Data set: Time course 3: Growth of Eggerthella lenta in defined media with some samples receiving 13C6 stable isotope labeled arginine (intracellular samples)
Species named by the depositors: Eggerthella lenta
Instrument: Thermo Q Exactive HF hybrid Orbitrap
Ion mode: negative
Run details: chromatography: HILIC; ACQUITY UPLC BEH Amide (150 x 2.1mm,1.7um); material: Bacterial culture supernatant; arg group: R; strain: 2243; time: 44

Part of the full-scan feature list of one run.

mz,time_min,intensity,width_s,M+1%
188.949,3.89,6.3e4,28,-
115.021,3.89,6.0e4,26,-
212.063,3.89,1.4e4,11,-
212.018,3.90,2.2e4,25,-
117.919,3.90,1.5e4,29,-
157.012,3.92,2.7e4,24,-
89.009,3.92,2.0e4,26,-
114.024,3.92,1.7e4,18,-
205.940,3.92,1.7e4,19,-
124.984,3.92,1.4e4,23,-
249.922,3.93,2.1e4,26,-
122.025,3.93,1.4e4,26,-
187.906,3.93,1.3e4,3,-
178.920,3.94,2.7e4,20,-
284.838,3.94,2.5e4,44,-
171.947,3.95,7.9e4,24,-
144.959,3.95,1.8e4,20,-
145.924,3.97,2.7e4,80,-
66.010,3.98,2.4e4,40,-
135.011,3.99,8.8e4,7,-
325.185,3.99,3.5e4,20,-
215.869,3.99,2.6e4,33,-
91.007,3.99,2.0e4,12,-
231.998,3.99,1.6e4,12,-
241.915,3.99,1.5e4,54,-
102.957,3.99,1.4e4,12,-
187.008,3.99,1.4e4,11,-
160.044,4.00,4.3e4,35,-
145.051,4.00,3.2e4,56,-
213.890,4.00,2.1e4,18,-
90.989,4.02,2.9e4,8,-
229.953,4.02,1.7e4,19,-
339.200,4.02,1.6e4,29,-
114.990,4.02,1.5e4,38,-
218.013,4.04,1.8e4,14,-
281.009,4.04,1.5e4,14,-
195.811,4.06,6.9e4,52,-
140.035,4.06,2.4e4,13,-
311.169,4.07,2.7e4,14,-
91.000,4.07,2.0e4,10,-
